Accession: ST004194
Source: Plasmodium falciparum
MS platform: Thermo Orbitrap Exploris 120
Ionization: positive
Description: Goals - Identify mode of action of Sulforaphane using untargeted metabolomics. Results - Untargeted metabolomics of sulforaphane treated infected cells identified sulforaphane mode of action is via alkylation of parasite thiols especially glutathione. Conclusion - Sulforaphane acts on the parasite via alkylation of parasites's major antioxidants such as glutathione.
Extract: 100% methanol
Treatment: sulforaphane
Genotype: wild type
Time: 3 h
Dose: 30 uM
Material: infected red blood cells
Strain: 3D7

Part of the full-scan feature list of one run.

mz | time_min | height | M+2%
75.502 | 11.89 | 2.6e6 | -
284.172 | 11.90 | 6.6e6 | -
340.259 | 11.92 | 1.1e8 | -
90.091 | 11.92 | 4.4e6 | -
399.145 | 11.99 | 2.1e7 | 4
234.077 | 11.99 | 8.6e6 | -
251.629 | 11.99 | 6.5e6 | -
310.075 | 12.01 | 2.6e6 | 10
502.251 | 12.05 | 2.9e6 | -
106.050 | 12.10 | 2.5e6 | -
447.068 | 12.16 | 2.4e6 | -
262.907 | 12.22 | 3.8e6 | -
142.948 | 12.27 | 2.6e6 | -
212.095 | 12.31 | 1.7e7 | -
234.077 | 12.31 | 4.4e6 | 4
128.953 | 12.31 | 3.5e6 | -
701.494 | 12.33 | 2.6e7 | 9
168.946 | 12.43 | 3.3e6 | -
128.953 | 12.45 | 1.4e7 | -
128.953 | 12.54 | 2.4e7 | -
168.946 | 12.65 | 1.0e7 | -
128.953 | 12.77 | 4.1e7 | -
128.953 | 12.83 | 4.3e7 | -
402.883 | 12.83 | 3.2e6 | -
340.882 | 12.84 | 9.5e6 | -
380.875 | 12.84 | 5.4e6 | -
415.224 | 12.84 | 2.6e6 | -
113.107 | 12.84 | 2.5e6 | -
475.325 | 12.86 | 5.7e7 | -
128.954 | 12.86 | 4.4e7 | -
234.918 | 12.86 | 2.8e7 | -
274.910 | 12.86 | 2.0e7 | 2
168.946 | 12.86 | 1.4e7 | -
249.157 | 12.86 | 6.6e6 | -
446.846 | 12.87 | 4.1e6 | -
318.900 | 12.89 | 4.5e6 | -
424.865 | 12.90 | 3.0e6 | -
242.642 | 12.92 | 4.4e6 | -
168.946 | 13.03 | 1.2e7 | -
409.231 | 13.28 | 3.4e6 | -
351.250 | 13.39 | 2.5e7 | -
362.242 | 13.39 | 3.1e6 | -
75.502 | 13.86 | 2.6e6 | -
90.091 | 13.91 | 6.3e6 | -
453.845 | 13.91 | 4.0e6 | -
470.370 | 13.93 | 4.6e6 | -
75.502 | 13.94 | 2.5e6 | -
453.344 | 14.00 | 1.2e8 | 3
679.512 | 14.00 | 5.9e7 | 9
212.095 | 14.00 | 2.3e7 | -
387.249 | 14.00 | 2.0e7 | -
373.233 | 14.00 | 1.1e7 | -
206.152 | 14.00 | 7.3e6 | -
498.402 | 14.00 | 3.8e6 | -
341.263 | 14.02 | 1.1e7 | -
340.259 | 14.06 | 1.2e8 | -
388.253 | 14.08 | 4.1e6 | -
166.089 | 14.14 | 3.3e6 | -
118.086 | 14.14 | 2.8e6 | -
131.118 | 14.25 | 2.0e7 | -
176.875 | 14.28 | 4.8e6 | -
131.118 | 14.37 | 3.5e7 | -
106.086 | 14.37 | 7.2e6 | -
166.089 | 14.37 | 3.1e6 | -
359.238 | 14.38 | 4.8e6 | -
94.930 | 14.45 | 7.5e6 | -
491.300 | 14.46 | 2.4e7 | 6
717.468 | 14.46 | 1.9e7 | 9
265.131 | 14.46 | 4.1e6 | -
425.205 | 14.46 | 3.0e6 | 7
176.875 | 14.48 | 9.4e6 | 21
357.250 | 14.72 | 2.5e7 | 2
179.128 | 14.72 | 7.3e6 | -
369.250 | 14.72 | 6.4e6 | 2
118.086 | 14.73 | 2.7e6 | -
166.089 | 14.90 | 4.6e6 | -
118.086 | 14.90 | 2.9e6 | -
72.081 | 14.92 | 2.5e6 | -
89.071 | 14.92 | 2.5e6 | -
250.051 | 14.95 | 5.2e6 | -
104.107 | 14.96 | 1.0e7 | -
89.071 | 14.99 | 2.6e6 | -
190.163 | 15.01 | 3.2e6 | -
104.107 | 15.04 | 4.6e7 | -
104.107 | 15.06 | 5.0e7 | -
212.095 | 15.06 | 2.2e7 | -
203.150 | 15.07 | 1.2e7 | 1
104.107 | 15.09 | 8.0e7 | -
166.089 | 15.09 | 4.8e6 | -
189.160 | 15.10 | 7.0e7 | -
498.402 | 15.10 | 4.3e6 | 4
104.107 | 15.13 | 1.0e8 | -
246.181 | 15.24 | 6.3e6 | -
89.071 | 15.26 | 2.9e6 | -
212.095 | 15.27 | 3.1e7 | -
74.096 | 15.27 | 2.6e6 | -
166.089 | 15.32 | 4.2e6 | -
104.107 | 15.33 | 3.1e7 | -
133.097 | 15.33 | 5.7e6 | -
212.095 | 15.41 | 3.4e7 | -
